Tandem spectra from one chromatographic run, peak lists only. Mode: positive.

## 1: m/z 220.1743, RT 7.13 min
186.997,180
178.992,140
167.029,157
166.972,152
163.043,303
162.101,359
161.097,999
155.929,168
153.956,342
144.960,157
135.964,168
135.945,556
134.970,247
132.069,174
130.064,180
130.039,180
117.932,140
115.056,241
114.980,157
108.956,168
107.051,174
89.041,140

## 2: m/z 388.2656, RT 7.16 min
373.234,58
372.253,58
372.232,142
371.231,999
337.727,50
327.199,60
309.049,50
283.175,187
265.161,64
221.135,125
191.080,130
180.081,80
178.118,82
177.114,659
169.081,58
167.036,60
149.021,58
133.086,535
131.084,53
131.071,97
130.049,59
89.060,623

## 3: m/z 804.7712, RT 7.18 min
748.405,266
562.315,306
512.205,266
485.194,248
377.142,693
363.202,275
362.202,999
338.185,266
315.135,252
313.202,725
313.188,680
287.136,284
279.147,315
229.091,630
202.091,360
201.122,311
201.087,405
198.081,261
186.090,891
185.084,248
183.076,873
129.104,571

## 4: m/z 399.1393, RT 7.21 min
382.144,899
349.892,899
345.826,949
344.660,824
337.226,999
328.205,899
312.035,774
287.897,774
278.692,799
264.084,824
246.082,799
233.092,824
233.024,824
222.090,874
201.053,874
194.092,874
193.981,799
188.923,824
160.044,799
157.030,774
120.081,749
118.087,799

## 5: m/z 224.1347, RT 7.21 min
224.131,674
222.114,169
179.984,71
176.982,73
175.142,73
172.902,81
165.055,999
149.027,117
132.982,71
129.071,78
128.961,78
121.065,613
120.024,73
119.049,237
107.052,103
103.052,107
93.086,78
93.076,210
93.070,335
92.055,213
91.053,596
77.038,100

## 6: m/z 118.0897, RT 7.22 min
118.086,999
113.962,136
91.054,80
89.035,48

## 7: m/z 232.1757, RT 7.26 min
230.089,39
210.917,41
203.077,42
193.032,65
180.095,41
174.994,42
174.102,47
173.096,999
165.950,40
158.070,71
155.062,42
151.008,44
145.101,69
133.065,42
132.067,39
128.079,39
125.006,66
120.997,44
115.058,151
111.989,40
92.063,45
91.056,101

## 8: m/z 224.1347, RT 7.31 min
222.093,61
221.910,65
189.024,61
178.087,63
165.054,999
164.042,87
154.078,65
136.035,69
122.071,120
121.063,372
118.064,61
105.052,71
104.051,69
103.079,69
103.055,97
95.092,65
94.073,122
93.070,502
91.053,554
91.040,104
90.048,69
79.053,59

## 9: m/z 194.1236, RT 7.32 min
192.135,103
184.100,45
167.120,78
166.999,118
164.987,78
149.024,66
138.084,66
138.069,97
135.083,36
135.073,48
135.054,253
135.044,999
134.064,163
133.064,211
133.005,36
129.884,94
118.044,51
108.054,81
107.049,465
105.071,371
90.058,103
89.041,51

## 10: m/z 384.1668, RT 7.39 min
308.148,57
300.874,61
264.101,90
261.124,69
248.103,85
243.159,56
239.103,164
239.089,244
238.084,999
220.076,59
217.080,65
210.091,465
209.079,97
207.077,65
192.091,82
183.081,70
183.073,67
182.096,179
171.086,72
165.067,133
155.085,56
116.051,59

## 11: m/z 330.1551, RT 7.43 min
320.115,167
313.032,280
310.213,138
244.110,477
226.122,439
226.098,999
208.096,138
208.086,322
206.155,159
191.086,146
188.930,138
163.117,138
163.086,259
154.082,167
149.070,619
146.060,146
134.062,134
121.039,447
110.025,167
108.045,569
96.043,134
87.047,155

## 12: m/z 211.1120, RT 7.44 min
206.983,99
195.980,85
195.105,80
194.084,114
192.103,147
180.074,33
169.129,166
169.109,85
167.088,71
152.044,147
151.087,999
151.062,133
151.038,128
142.952,128
130.066,95
128.064,123
110.926,142
106.065,151
94.064,128
91.041,114
89.057,175
82.065,123

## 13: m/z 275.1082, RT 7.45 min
251.972,143
245.005,168
237.082,135
218.005,233
216.915,131
203.930,139
203.083,143
203.005,229
202.115,205
202.088,467
194.992,348
176.984,999
174.987,184
169.075,139
157.075,209
156.080,135
154.085,188
149.000,135
139.028,147
138.968,131
90.949,164
88.038,131

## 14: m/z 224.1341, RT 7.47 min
217.046,67
210.135,69
188.968,72
178.120,78
165.096,67
165.056,999
163.070,112
129.977,78
125.054,76
122.089,67
121.066,782
119.045,150
107.051,78
105.042,85
103.054,250
94.073,72
93.069,628
92.975,74
92.059,197
91.066,152
91.053,800
77.038,65

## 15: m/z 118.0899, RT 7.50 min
118.086,999
114.883,61
108.038,113
105.114,103
105.041,116
103.059,48
96.912,126
85.988,23

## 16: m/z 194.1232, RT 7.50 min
192.135,93
178.128,51
176.077,74
149.109,159
149.099,62
149.013,54
143.977,57
138.066,76
136.041,88
135.092,34
135.045,999
134.068,269
133.068,184
132.076,99
125.001,42
121.041,65
118.942,85
107.051,444
105.070,198
104.959,42
91.053,59
79.060,82

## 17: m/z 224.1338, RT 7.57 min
224.131,681
197.096,43
187.225,43
181.986,40
178.125,83
165.950,39
165.055,999
133.110,41
124.999,45
121.063,245
120.055,39
119.049,39
108.071,48
104.051,37
103.055,80
94.079,40
93.093,37
93.071,589
91.083,40
91.053,413
81.065,47
77.037,40

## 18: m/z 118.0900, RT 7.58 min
118.086,999
113.966,70
112.046,135
97.010,105

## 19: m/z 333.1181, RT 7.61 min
316.086,189
287.104,85
273.089,93
261.097,97
260.113,83
260.091,999
242.080,359
217.096,639
216.103,123
214.086,296
200.080,78
196.075,256
186.091,107
180.079,150
172.077,175
170.097,81
168.082,404
167.081,89
167.071,134
155.074,90
154.067,338
130.062,86

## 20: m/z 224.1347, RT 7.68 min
207.027,72
205.069,55
200.970,59
180.105,47
177.987,55
166.061,166
165.076,129
165.055,999
152.988,47
149.093,50
149.024,133
122.069,52
121.067,566
118.041,112
104.062,50
103.056,138
95.048,50
94.071,160
93.069,502
91.054,745
80.048,45
78.044,50

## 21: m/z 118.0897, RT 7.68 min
118.086,999
116.061,64
113.963,130

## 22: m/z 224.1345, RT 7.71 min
212.952,38
196.933,47
194.028,44
181.085,43
178.971,47
171.031,38
169.037,96
165.056,999
132.960,42
122.068,46
121.064,211
120.056,83
119.050,171
118.064,38
105.075,47
103.053,36
95.054,36
94.075,81
93.079,132
93.068,386
91.057,257
79.058,42

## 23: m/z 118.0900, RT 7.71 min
118.086,999
113.965,248
108.956,130
108.035,99

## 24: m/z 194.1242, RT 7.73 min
165.037,124
162.972,32
143.973,128
138.067,461
136.062,72
136.043,197
135.180,40
135.044,999
133.100,40
133.066,437
122.942,116
109.956,112
108.057,112
108.013,56
107.047,510
105.070,241
90.933,36
90.046,213
74.935,116

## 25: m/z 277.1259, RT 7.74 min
231.111,273
221.009,72
219.054,234
199.998,51
194.995,79
186.104,55
186.088,64
183.033,52
176.985,405
167.092,56
166.125,72
166.106,65
166.085,770
149.025,277
132.997,49
131.052,50
121.085,85
120.110,68
120.080,999
118.939,64
103.053,88
84.045,322

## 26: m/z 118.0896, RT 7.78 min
118.087,999
113.963,107
113.035,133
100.039,102
96.042,271
90.948,115

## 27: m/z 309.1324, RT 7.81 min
274.927,310
267.033,250
265.145,257
265.127,325
263.116,999
251.105,242
224.926,257
220.015,242
214.965,288
185.040,242
184.094,272
184.075,250
175.079,250
166.948,235
164.068,461
163.988,235
162.075,235
158.056,424
148.069,250
130.074,242
91.053,553
90.029,235

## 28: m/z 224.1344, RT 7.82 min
180.934,83
166.057,233
165.078,106
165.054,999
147.067,88
146.987,100
123.088,100
122.070,133
121.072,233
121.064,634
119.082,103
119.043,150
107.062,88
107.049,91
104.073,83
104.050,165
95.050,112
93.069,937
92.870,88
91.056,410
81.069,106
81.047,88

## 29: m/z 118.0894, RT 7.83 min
118.086,999
105.034,101
90.952,55

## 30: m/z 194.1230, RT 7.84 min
192.139,76
182.962,55
164.067,65
159.830,67
139.089,74
136.075,111
136.064,81
136.050,196
136.042,134
135.076,74
135.043,999
134.068,125
133.065,256
132.994,58
128.048,67
122.035,55
120.080,261
118.947,74
107.082,104
107.049,233
105.067,108
77.041,65

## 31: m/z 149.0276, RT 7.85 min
149.024,130
121.141,65
121.030,999
120.117,92
120.081,204
119.984,185
108.051,314
105.962,259
103.059,231
92.056,259
91.057,287
90.905,250
73.002,55

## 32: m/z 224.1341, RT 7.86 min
207.079,68
187.967,72
166.062,229
165.080,99
165.055,999
163.039,64
149.032,70
133.967,62
122.086,89
122.071,103
121.065,539
107.049,76
104.056,64
103.054,99
97.009,103
93.084,66
93.070,493
92.058,114
91.063,258
91.054,217
91.035,66
79.053,62

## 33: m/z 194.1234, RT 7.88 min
192.167,77
192.136,187
192.125,82
177.155,62
176.091,69
175.105,82
172.950,92
138.064,74
136.078,82
136.046,295
135.044,999
133.068,54
123.018,77
110.907,59
108.059,80
107.049,329
105.068,216
103.058,95
97.039,72
92.059,56
90.904,56
89.044,74

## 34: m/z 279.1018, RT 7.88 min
224.022,108
219.062,335
210.083,174
209.081,152
201.044,239
199.997,164
197.007,161
194.996,224
183.032,170
178.997,221
177.977,185
176.985,999
176.071,114
173.065,155
173.055,212
171.036,266
154.986,179
153.959,502
149.023,867
149.014,278
136.954,126
135.944,155

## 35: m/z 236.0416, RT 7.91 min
232.975,204
193.986,190
193.032,218
189.098,211
188.942,246
181.008,239
179.080,218
178.983,225
177.057,197
176.987,999
168.002,197
154.090,190
153.007,211
145.975,190
133.013,225
131.071,232
129.058,218
125.003,809
106.997,204
103.064,232
95.059,211
88.034,281

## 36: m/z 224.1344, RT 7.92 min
212.990,89
201.116,95
168.979,86
166.063,145
165.068,210
165.055,999
163.075,136
163.039,86
149.026,95
144.936,89
121.063,679
120.053,136
119.054,151
117.056,104
106.087,104
94.072,101
93.069,836
92.059,86
91.072,151
91.054,951
80.988,95
80.056,92

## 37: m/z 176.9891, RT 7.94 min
167.992,184
164.984,200
153.024,192
151.933,264
148.097,144
137.037,999
136.042,248
135.057,256
132.049,224
130.984,152
125.002,288
120.975,296
113.097,200
107.085,216
100.995,112
97.098,184
97.065,184
97.009,312
96.042,192
84.965,272

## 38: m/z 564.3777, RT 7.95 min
564.383,229
548.359,186
548.343,204
547.341,999
442.240,127
426.799,134
418.134,137
397.317,116
391.904,123
377.778,116
370.047,130
362.841,120
327.204,190
306.870,148
241.051,116
237.042,113
197.126,120
184.076,116
138.080,116
133.087,151
130.062,137
86.096,183

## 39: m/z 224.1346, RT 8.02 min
224.132,740
222.116,83
207.216,44
166.047,47
165.076,71
165.055,999
163.039,48
149.028,63
136.041,44
125.001,48
121.076,119
121.064,243
120.083,44
119.057,54
109.060,54
108.947,47
103.054,81
95.054,53
93.070,610
92.059,44
91.054,395
90.046,47

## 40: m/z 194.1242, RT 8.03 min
194.121,129
192.146,155
171.973,88
167.001,47
164.053,60
156.074,47
148.080,158
138.067,215
136.017,39
135.069,88
135.043,999
133.065,181
119.129,34
110.068,44
109.961,49
108.960,88
107.049,471
106.072,75
105.070,282
105.023,31
104.061,62
90.046,93

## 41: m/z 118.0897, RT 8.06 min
113.976,423
113.955,237
111.984,407
105.040,999
104.062,423
103.053,999
85.948,254

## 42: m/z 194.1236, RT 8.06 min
191.982,66
191.035,87
167.970,64
139.992,72
136.971,66
136.048,118
135.045,999
135.016,61
134.067,263
134.016,87
133.083,191
133.063,500
127.937,75
123.094,64
118.070,84
110.079,66
109.072,87
107.047,370
105.071,271
103.053,64
96.054,75
90.045,72

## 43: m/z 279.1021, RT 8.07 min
277.126,73
239.165,63
219.059,150
203.006,147
197.013,89
194.997,207
190.993,76
178.995,61
177.979,81
176.981,402
173.049,241
171.038,119
167.035,126
154.079,144
153.955,142
150.030,81
149.050,78
149.025,999
136.987,60
135.946,149
129.065,91
121.028,134

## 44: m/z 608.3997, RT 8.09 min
592.363,748
591.396,206
591.377,768
591.349,999
529.964,171
515.116,161
471.937,161
438.895,166
393.035,186
387.938,186
353.223,216
342.968,181
240.113,166
226.128,191
215.030,171
183.113,211
177.120,407
175.101,171
133.083,728
124.030,181
95.020,171
89.082,306

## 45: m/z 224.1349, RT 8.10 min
222.154,58
202.090,69
191.035,56
182.073,58
177.949,84
165.055,999
149.026,100
144.996,48
143.058,48
139.071,63
136.997,54
134.105,56
122.035,50
121.063,438
119.050,156
105.045,111
94.093,58
93.070,490
92.057,54
91.054,639
79.054,106
77.043,52

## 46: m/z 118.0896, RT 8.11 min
118.088,999
115.896,36
115.020,121
112.983,104
111.986,98
105.070,39
89.047,88
88.938,108
77.078,20

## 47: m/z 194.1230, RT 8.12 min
192.131,70
153.932,72
150.965,70
149.962,83
147.018,72
136.053,237
135.044,999
134.070,175
134.013,53
133.080,86
133.064,248
127.925,89
127.068,100
123.964,58
119.952,70
109.016,33
107.049,707
106.132,64
106.071,75
105.078,225
105.068,245
89.039,67

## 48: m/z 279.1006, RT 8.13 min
238.041,125
220.058,120
219.078,90
219.059,570
201.046,145
201.022,92
197.011,152
194.993,140
179.000,150
177.975,135
176.984,999
171.035,352
165.031,112
153.957,387
150.968,100
149.022,752
148.989,92
136.953,177
135.967,87
132.998,132
129.069,90
121.032,162

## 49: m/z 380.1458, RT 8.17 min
351.957,135
256.091,192
256.082,218
255.101,315
255.077,999
254.125,195
252.981,128
238.099,740
236.086,240
223.086,150
210.091,128
196.077,252
193.081,128
179.061,139
168.082,293
167.092,165
167.073,473
155.071,180
141.069,184
130.051,195
120.042,199
84.050,169

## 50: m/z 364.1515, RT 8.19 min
332.660,284
322.948,284
311.027,284
283.919,317
255.099,374
255.080,999
254.991,276
208.087,268
195.090,268
194.089,301
184.078,398
167.070,422
162.053,268
145.052,284
134.137,268
133.082,268
121.051,357
120.133,325
120.080,398
120.048,398
92.050,292
81.043,268

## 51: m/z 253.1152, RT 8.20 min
228.108,228
199.995,236
198.135,267
193.960,228
193.085,999
190.959,244
184.955,260
182.085,299
180.103,267
179.968,260
152.052,228
148.019,315
139.071,244
126.930,244
125.024,228
122.061,480
121.055,228
117.079,236
110.083,236
102.059,283
92.049,621
72.937,236

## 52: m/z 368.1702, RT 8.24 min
351.713,158
351.145,125
324.722,132
309.219,125
294.953,129
288.846,143
277.703,132
239.115,209
223.095,301
222.093,999
204.089,198
195.077,121
194.097,143
184.082,140
181.065,136
178.077,129
177.108,132
167.089,320
162.028,121
154.088,136
118.063,180
101.060,125

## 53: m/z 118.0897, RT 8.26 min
110.052,325
108.035,999
95.874,200
89.041,824

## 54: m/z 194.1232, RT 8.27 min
190.983,47
190.961,55
184.972,47
174.088,59
148.977,57
140.951,53
138.066,116
136.092,70
135.137,49
135.081,97
135.046,999
133.063,72
125.002,68
118.968,55
107.048,347
106.072,95
105.088,57
105.067,110
95.050,44
91.054,61
89.038,55
83.931,55

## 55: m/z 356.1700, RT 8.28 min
356.173,271
338.188,186
293.116,218
273.085,165
268.107,181
253.105,175
215.050,170
210.100,165
210.089,266
185.013,175
182.092,569
174.072,191
167.072,170
163.160,170
153.071,197
128.060,165
120.048,202
105.077,170
104.045,287
92.065,175
91.054,999
84.044,372

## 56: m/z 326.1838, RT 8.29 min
271.168,436
267.126,999
265.117,732
263.050,422
249.101,872
249.090,591
244.878,507
242.963,422
237.096,450
230.907,450
197.066,436
169.095,464
160.065,802
152.023,408
151.108,422
139.039,450
137.066,464
135.043,507
130.066,422
110.063,436
107.047,436
105.033,816

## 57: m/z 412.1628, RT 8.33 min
412.161,219
381.205,219
283.120,319
283.104,272
267.096,313
266.108,313
238.091,290
231.037,213
222.092,999
220.076,715
212.001,230
195.100,272
194.094,485
193.084,414
192.081,431
178.072,266
166.071,355
165.070,278
161.030,230
154.088,337
144.041,278
84.043,473

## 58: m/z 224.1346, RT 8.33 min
197.974,61
185.989,61
178.132,75
173.983,66
166.059,206
165.077,84
165.054,999
154.975,68
128.949,75
125.004,73
122.069,171
121.063,356
118.933,73
105.045,101
103.054,143
95.077,77
94.079,77
93.070,676
92.057,155
91.055,563
84.081,68
79.057,150

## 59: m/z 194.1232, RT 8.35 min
192.141,65
190.127,38
176.067,44
174.057,47
164.987,44
154.008,41
148.992,44
148.087,39
137.059,76
135.066,36
135.043,999
111.098,47
108.054,68
107.047,124
106.997,36
105.064,38
95.926,55
91.059,45
91.051,52
89.960,49
89.036,87
79.063,51

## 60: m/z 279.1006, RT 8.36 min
244.096,64
238.046,110
237.999,71
236.027,73
203.003,94
197.006,137
196.002,93
194.993,145
190.999,118
184.039,112
183.079,89
178.998,104
176.986,646
172.024,73
167.970,69
167.021,73
164.000,71
154.964,75
153.949,79
149.022,999
136.953,146
95.005,108

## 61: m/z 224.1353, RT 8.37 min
191.033,75
173.019,77
166.059,60
165.054,999
163.052,62
156.999,60
149.023,114
132.079,60
121.066,410
121.056,123
121.014,62
119.049,200
118.039,60
103.064,94
102.050,58
93.077,233
93.069,656
92.084,58
92.065,71
92.058,67
91.055,702
77.037,90

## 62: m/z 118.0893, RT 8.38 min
118.087,999
114.040,121
113.966,84
106.941,32
96.039,75
86.056,20

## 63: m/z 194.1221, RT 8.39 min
194.118,138
192.136,102
188.938,57
186.928,84
177.137,78
177.069,78
176.069,69
173.013,108
166.039,60
135.043,999
133.064,182
132.990,72
118.029,75
115.084,93
107.050,900
106.073,203
105.068,428
104.059,102
97.071,84
91.064,78
90.052,84
89.041,105
